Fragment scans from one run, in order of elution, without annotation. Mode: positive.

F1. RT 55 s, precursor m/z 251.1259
Mz: [195.112, 167.117, 125.069, 120.080, 123.079, 122.096, 70.064, 212.141, 150.089, 196.115, 98.059, 110.072, 105.067, 112.075, 154.072, 153.062, 84.080, 166.020]
h: [10000, 2903, 2050, 1044, 508, 412, 372, 337, 302, 296, 261, 261, 250, 247, 241, 215, 212, 210]

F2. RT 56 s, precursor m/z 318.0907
Mz: [166.022, 300.080, 167.027, 135.060, 267.099, 134.060, 301.082, 136.076, 168.028, 168.045, 266.092, 124.076, 165.011, 138.036, 125.059, 106.065, 184.043, 147.055, 268.103, 137.083, 302.081, 318.091, 107.070, 169.023, 151.048]
h: [10000, 7378, 6802, 2494, 1439, 1272, 1027, 878, 875, 701, 674, 625, 595, 514, 498, 479, 455, 443, 443, 412, 386, 290, 283, 281, 204]

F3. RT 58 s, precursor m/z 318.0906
Mz: [166.022, 300.080, 167.026, 135.058, 134.060, 267.100, 301.082, 168.029, 266.092, 124.075, 136.075, 165.012, 147.054, 125.059, 268.108, 96.045, 106.065, 184.043, 138.036, 302.079, 169.025, 154.034]
h: [10000, 7822, 7358, 2710, 1654, 1322, 1101, 862, 818, 704, 665, 631, 547, 455, 397, 390, 381, 359, 338, 311, 293, 211]

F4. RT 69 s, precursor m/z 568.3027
Mz: [397.178, 379.167, 172.133, 380.170, 396.172, 398.177, 353.186, 335.180, 154.121, 399.180, 259.051, 395.179, 377.172, 361.157, 381.171, 354.191, 351.173, 401.175, 173.138, 337.161, 137.093, 336.176, 414.180, 155.125, 323.153, 378.179, 367.159, 320.133, 277.063, 416.189, 155.108, 415.185, 257.067, 350.161, 241.088, 228.054]
h: [10000, 8438, 5244, 2510, 1859, 1749, 1621, 1251, 1136, 1128, 1038, 1019, 968, 715, 648, 581, 571, 541, 507, 491, 464, 464, 453, 429, 429, 387, 376, 368, 341, 336, 315, 301, 291, 280, 272, 248]

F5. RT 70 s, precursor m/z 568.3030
Mz: [397.178, 379.167, 172.133, 353.187, 398.181, 380.172, 335.178, 154.124, 396.168, 259.050, 399.177, 377.173, 395.184, 337.155, 367.146, 323.157, 173.137, 361.153, 354.195, 137.100, 199.066, 338.161, 362.159, 155.125, 399.143, 378.175, 319.140, 336.177, 352.182, 401.130, 228.074, 244.064, 342.133, 351.176, 401.166]
h: [10000, 7812, 3943, 2207, 2144, 2124, 1428, 1379, 1141, 986, 980, 967, 919, 750, 718, 690, 642, 617, 550, 490, 477, 404, 343, 324, 321, 318, 299, 267, 254, 254, 251, 251, 242, 242, 242]

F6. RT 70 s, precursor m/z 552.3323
Mz: [381.206, 172.133, 399.216, 154.122, 382.207, 400.220, 363.195, 380.185, 246.101, 228.089, 173.137, 155.124, 137.097, 364.185, 398.195, 383.212, 379.165, 378.272]
h: [10000, 9697, 9619, 2725, 2406, 2117, 1707, 1509, 1456, 1191, 1046, 926, 820, 670, 540, 458, 429, 415]

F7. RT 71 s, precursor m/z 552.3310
Mz: [381.205, 172.133, 399.216, 363.197, 400.220, 154.123, 380.184, 382.208, 246.101, 137.094, 228.087, 173.137, 364.198, 383.223, 264.108, 110.079, 249.092]
h: [10000, 5679, 5264, 1544, 1528, 1425, 1202, 999, 740, 693, 657, 541, 518, 462, 378, 327, 311]

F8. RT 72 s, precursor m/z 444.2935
Mz: [172.133, 154.123, 173.136, 137.096, 155.125, 155.108]
h: [10000, 4028, 1245, 1198, 398, 223]

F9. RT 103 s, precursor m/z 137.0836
Mz: [108.081, 94.065, 109.085, 75.025]
h: [10000, 4019, 3286, 579]

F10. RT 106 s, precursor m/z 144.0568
Mz: [115.054, 116.060, 144.056, 117.065]
h: [10000, 2220, 1785, 304]

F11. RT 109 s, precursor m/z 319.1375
Mz: [319.136, 261.130, 196.134, 300.180, 166.122, 109.102, 119.088, 154.122, 282.172, 303.142, 264.161, 262.140, 189.041, 123.079, 263.151, 317.175, 197.134, 218.054, 215.146]
h: [10000, 4233, 2068, 1987, 1707, 1169, 1002, 905, 872, 862, 797, 619, 560, 555, 452, 452, 431, 431, 409]

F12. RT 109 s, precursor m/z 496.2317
Mz: [214.063, 197.036, 151.031, 216.060, 196.052, 179.027, 198.045, 153.027, 199.033, 152.034, 181.022, 215.066, 251.124, 144.057, 180.028, 178.043, 283.156, 239.121, 267.121, 288.031, 156.048, 310.134]
h: [10000, 5508, 4573, 3467, 3452, 2979, 1870, 1401, 1394, 1195, 836, 754, 699, 504, 484, 414, 391, 383, 371, 371, 352, 301]

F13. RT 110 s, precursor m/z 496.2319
Mz: [214.063, 197.037, 151.031, 196.054, 179.026, 216.059, 153.029, 215.065, 199.034, 198.050, 181.022, 265.106, 178.040, 144.057, 133.085, 180.032, 253.077, 253.138, 113.059, 209.079, 154.040, 269.134, 324.096, 166.121, 164.983, 152.028, 280.039, 156.078, 225.108]
h: [10000, 5273, 4604, 3608, 2411, 1677, 1599, 1530, 1312, 1220, 848, 700, 619, 468, 402, 402, 394, 394, 387, 365, 350, 350, 346, 343, 339, 306, 299, 287, 284]

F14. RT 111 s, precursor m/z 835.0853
Mz: [214.063, 622.031, 216.061, 197.037, 196.053, 623.030, 199.033, 198.048, 215.064, 151.032, 179.025, 181.020]
h: [10000, 7485, 2632, 2102, 1697, 1501, 1025, 826, 778, 701, 501, 389]

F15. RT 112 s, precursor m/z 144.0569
Mz: [115.055, 144.058, 116.061, 89.039, 117.063, 122.018]
h: [10000, 2306, 2257, 497, 485, 467]

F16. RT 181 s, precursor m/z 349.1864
Mz: [349.183, 312.082, 279.098, 278.093, 164.017, 129.100, 330.089, 182.025, 149.068, 313.082, 191.024, 179.027, 250.092, 157.016, 280.107, 139.005, 95.085, 347.181, 213.130, 151.060, 156.104, 171.035, 180.029]
h: [10000, 1089, 646, 556, 408, 277, 263, 255, 230, 223, 221, 192, 192, 189, 182, 180, 165, 164, 147, 142, 140, 140, 140]

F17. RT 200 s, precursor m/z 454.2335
Mz: [249.088, 334.181, 250.090, 203.082, 351.205, 241.118, 288.176, 223.107, 267.121, 335.180, 136.077, 86.099, 379.199, 269.143, 242.124, 195.105, 130.087, 437.205, 266.111, 352.205, 134.097, 128.072, 272.097, 209.106, 156.077, 196.068, 193.090, 204.084, 271.117, 289.174, 182.081, 251.137, 291.185, 205.098, 84.081, 320.155]
h: [10000, 2637, 2198, 2054, 2040, 1256, 1166, 1033, 734, 635, 548, 519, 476, 455, 453, 409, 400, 397, 377, 374, 351, 334, 328, 325, 316, 313, 310, 310, 305, 284, 281, 264, 261, 249, 247, 247]

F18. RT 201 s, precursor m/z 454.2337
Mz: [249.090, 203.082, 250.090, 84.081, 334.180, 351.206, 288.172, 335.181, 136.074, 265.103, 156.078, 241.121, 181.094, 223.114, 279.124, 267.121, 291.159, 362.175, 248.093, 323.135, 121.067, 129.106, 240.131, 352.208, 205.098, 283.163, 337.206, 130.068, 379.199, 247.121, 225.085, 165.062, 209.093, 193.088, 452.228, 196.066]
h: [10000, 2114, 1738, 1522, 1499, 1467, 959, 787, 739, 731, 687, 687, 663, 656, 547, 508, 471, 471, 456, 456, 452, 420, 420, 408, 400, 400, 388, 376, 372, 364, 356, 352, 352, 348, 336, 332]

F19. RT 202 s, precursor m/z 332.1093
Mz: [180.037, 314.098, 181.044, 166.031, 149.072, 314.063, 135.067, 179.029, 167.030, 165.013, 281.119, 315.102, 134.059, 280.111, 182.038, 161.072, 148.040, 124.076, 198.023, 136.075, 149.050, 316.095, 315.066, 125.060, 106.065, 150.073, 138.038, 120.044, 281.081]
h: [10000, 5532, 4609, 3296, 2296, 1747, 1428, 1103, 1087, 1029, 873, 854, 694, 577, 544, 541, 500, 443, 372, 367, 357, 330, 300, 297, 261, 253, 250, 225, 205]

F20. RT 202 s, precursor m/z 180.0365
Mz: [165.013, 137.018, 180.036, 166.015, 138.019, 93.046, 123.083]
h: [10000, 7334, 1093, 839, 688, 386, 292]

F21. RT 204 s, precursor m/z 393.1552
Mz: [216.090, 300.112, 240.090, 230.106, 301.118, 241.092, 204.088, 217.094, 246.102, 268.085, 272.114, 393.157, 283.093, 110.069, 258.104, 225.068, 229.097, 343.119, 234.130, 218.101, 226.150, 223.106, 231.110, 267.093, 269.090, 209.074, 201.072, 156.102, 164.074, 361.126, 391.201]
h: [10000, 6047, 4652, 1468, 1232, 1097, 884, 806, 760, 447, 394, 374, 362, 355, 350, 315, 288, 262, 257, 246, 231, 230, 230, 228, 226, 222, 212, 209, 207, 207, 207]

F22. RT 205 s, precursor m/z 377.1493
Mz: [243.090, 377.149, 172.088, 244.093, 216.079, 200.083, 198.068, 359.138, 149.072, 173.093, 120.082, 190.096, 184.044, 245.096]
h: [10000, 3733, 1455, 1226, 847, 572, 550, 487, 342, 303, 232, 224, 206, 203]

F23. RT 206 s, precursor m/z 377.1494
Mz: [243.090, 358.088, 149.072, 210.025, 377.150, 244.092, 324.104, 359.090, 172.087, 325.108, 182.047, 200.083, 228.035, 216.079, 180.035, 181.044, 134.047, 198.067, 164.036, 150.074, 120.082, 360.088, 343.123, 359.139, 168.068, 179.031, 266.092, 196.011, 310.084, 194.047, 184.045, 197.068, 165.012, 137.098, 192.011, 84.083]
h: [10000, 7612, 4312, 3364, 2620, 2524, 2469, 1969, 1948, 1599, 1552, 988, 967, 909, 894, 891, 794, 767, 748, 743, 651, 619, 533, 529, 480, 480, 478, 466, 455, 446, 436, 432, 416, 406, 385, 372]

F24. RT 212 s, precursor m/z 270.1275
Mz: [270.127, 136.077, 147.057, 108.082, 154.089, 124.077, 255.103, 187.090, 135.058, 137.083, 148.064, 242.131, 149.071, 176.050, 227.107, 254.095, 214.101, 172.066, 175.051, 138.092, 93.059, 150.068, 268.113, 118.067, 215.084, 81.072, 91.056, 94.065, 252.118, 238.103, 185.073, 228.106, 198.057, 121.067, 256.108, 212.086]
h: [10000, 3140, 1053, 460, 460, 457, 439, 432, 396, 380, 262, 215, 180, 169, 159, 150, 149, 147, 138, 128, 121, 104, 97, 96, 96, 95, 87, 86, 85, 84, 84, 81, 81, 80, 80, 78]

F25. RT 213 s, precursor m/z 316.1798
Mz: [196.136, 166.124, 154.124, 220.136, 197.138, 262.149, 138.130, 97.029, 167.127, 221.138, 149.064, 250.146, 232.137, 168.141, 157.136, 137.096, 192.140, 255.167]
h: [10000, 4873, 3359, 2467, 876, 729, 693, 562, 510, 357, 333, 309, 295, 280, 273, 249, 229, 205]

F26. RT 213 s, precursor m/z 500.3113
Mz: [229.158, 156.079, 171.114, 110.072, 498.287, 70.066, 143.120, 330.207, 482.294, 209.093, 254.143, 230.159, 164.072, 172.119, 181.099, 157.080, 217.123, 116.071, 146.061, 497.205, 452.291, 498.211, 136.077, 153.102, 182.085, 312.198, 270.148, 129.103, 169.135, 479.211, 173.096, 272.167, 149.110, 224.140, 354.203, 253.143]
h: [10000, 3857, 2423, 2030, 2023, 1362, 1108, 981, 974, 759, 642, 637, 629, 614, 598, 554, 554, 523, 518, 476, 464, 461, 440, 435, 432, 401, 399, 388, 383, 378, 373, 370, 365, 365, 363, 342]

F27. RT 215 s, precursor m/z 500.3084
Mz: [453.207, 497.262, 479.252, 156.078, 498.277, 110.072, 277.100, 480.259, 229.154, 454.209, 409.181, 233.072, 251.083, 365.155, 482.290, 452.281, 207.059, 171.114, 303.115, 347.140, 481.265, 146.062, 136.077, 321.124, 437.234, 454.295, 180.103, 182.084, 86.099, 253.115, 137.062, 455.209, 89.060, 483.298, 267.125, 70.067]
h: [10000, 9531, 7896, 7261, 6895, 3657, 3174, 2959, 2866, 2322, 2186, 1980, 1855, 1630, 1626, 1537, 1206, 1074, 1035, 969, 945, 922, 898, 883, 859, 859, 778, 766, 743, 716, 688, 669, 654, 649, 634, 611]

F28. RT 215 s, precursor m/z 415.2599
Mz: [89.061, 133.088, 177.114, 134.091, 87.045, 90.064, 136.077]
h: [10000, 8057, 1724, 573, 515, 284, 218]

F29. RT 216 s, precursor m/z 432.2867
Mz: [133.088, 89.061, 177.115, 415.260, 134.091, 90.064, 131.073, 87.045, 178.117, 221.141, 283.177, 327.203, 371.235]
h: [10000, 7930, 3257, 1210, 586, 349, 321, 307, 296, 283, 263, 229, 221]

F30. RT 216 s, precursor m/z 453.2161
Mz: [451.222, 393.216, 453.219, 394.219]
h: [10000, 2422, 1819, 544]

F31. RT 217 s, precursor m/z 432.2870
Mz: [89.061, 133.088, 177.115, 103.040, 415.262, 87.045, 134.090, 144.104, 175.097, 90.063, 251.131, 85.030, 131.072, 221.139, 283.180, 84.082, 178.121, 416.269, 107.086, 371.233, 120.081, 430.242, 237.123]
h: [10000, 9888, 3057, 1450, 1134, 842, 628, 576, 424, 411, 390, 383, 383, 375, 335, 321, 308, 308, 287, 253, 220, 204, 203]

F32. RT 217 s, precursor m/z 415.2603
Mz: [89.061, 133.088, 177.115, 84.081, 134.091, 110.071, 86.098, 120.085, 180.105, 396.202, 129.104, 313.163, 90.065, 267.151, 413.235, 105.072, 278.199, 205.099, 248.174, 131.072, 140.072, 378.194, 239.184, 107.050, 166.089, 192.068, 288.162, 256.127, 112.088, 166.125, 251.097, 179.070, 395.229, 413.199, 224.131, 87.047]
h: [10000, 7642, 1477, 951, 948, 860, 805, 643, 636, 594, 591, 545, 506, 484, 451, 441, 409, 393, 386, 380, 380, 373, 370, 357, 357, 351, 347, 341, 334, 321, 318, 315, 315, 312, 299, 295]

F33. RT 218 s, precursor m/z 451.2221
Mz: [451.222, 393.216, 394.219, 395.222]
h: [10000, 2517, 436, 103]

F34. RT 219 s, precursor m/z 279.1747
Mz: [120.082, 86.097, 103.055, 121.086, 218.159, 166.086, 91.055, 222.086, 93.069, 107.050, 130.068, 123.081, 84.083, 118.065, 264.167, 119.075, 110.071, 236.166, 124.082]
h: [10000, 1191, 1053, 949, 534, 378, 349, 324, 276, 276, 264, 259, 245, 245, 245, 218, 207, 207, 205]

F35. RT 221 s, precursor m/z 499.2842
Mz: [497.245, 452.284, 499.291, 133.087, 156.079, 89.061, 110.073, 155.073, 87.046, 453.285, 99.046, 434.272, 111.046, 480.278, 454.295, 125.062, 129.059, 177.114, 116.072, 481.282, 173.083, 479.253, 131.070, 305.167, 137.062, 175.100, 83.051, 267.164, 482.291, 181.051, 195.128, 84.082, 120.081]
h: [10000, 2720, 2678, 1815, 1814, 1379, 1038, 1013, 857, 854, 794, 748, 737, 727, 627, 561, 489, 446, 423, 381, 353, 353, 341, 321, 311, 306, 286, 282, 276, 254, 242, 202, 202]

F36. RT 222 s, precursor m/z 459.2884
Mz: [89.061, 133.088, 177.115, 87.045, 134.091, 90.064, 342.190, 178.118, 131.072]
h: [10000, 8916, 2181, 656, 635, 568, 331, 300, 287]

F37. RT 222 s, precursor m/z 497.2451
Mz: [495.250, 497.246, 437.243, 452.285, 438.249]
h: [10000, 3362, 1495, 361, 300]

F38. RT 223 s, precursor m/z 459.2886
Mz: [89.061, 133.088, 177.115, 342.188, 262.148, 90.065, 134.092, 166.127, 215.143, 87.046, 196.137, 154.124, 314.196, 224.057, 343.189, 131.069, 183.116, 221.143, 137.076, 107.072, 117.093, 180.103, 110.073, 299.064, 178.119, 280.157]
h: [10000, 9365, 2286, 1306, 876, 849, 705, 696, 652, 584, 568, 377, 325, 310, 310, 293, 250, 249, 244, 229, 225, 219, 217, 210, 205, 203]

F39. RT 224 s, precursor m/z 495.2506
Mz: [495.250, 437.245, 438.248, 452.283, 110.073, 156.078, 439.250]
h: [10000, 2053, 433, 189, 86, 84, 83]

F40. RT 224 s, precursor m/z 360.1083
Mz: [149.074, 212.042, 360.107, 327.129, 180.038, 150.057, 201.126, 181.077, 122.062, 180.067, 135.070, 134.050, 198.079, 213.044, 198.025, 107.074, 86.098, 312.105, 253.128, 168.069, 181.047, 156.104, 170.063, 214.036, 328.132, 285.115, 163.068, 165.014, 326.123, 183.116, 141.105, 151.063, 139.065, 180.104, 358.209, 124.078]
h: [10000, 8242, 2896, 2534, 2384, 2114, 1514, 1061, 986, 718, 681, 663, 592, 581, 560, 557, 540, 482, 421, 417, 396, 377, 366, 366, 364, 351, 343, 342, 328, 310, 301, 297, 281, 271, 260, 256]

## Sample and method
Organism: Homo sapiens
Instrument: maXis
Material: feces (swab extract)
Method: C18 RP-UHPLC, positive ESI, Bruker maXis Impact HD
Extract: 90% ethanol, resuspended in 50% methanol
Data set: feeding study
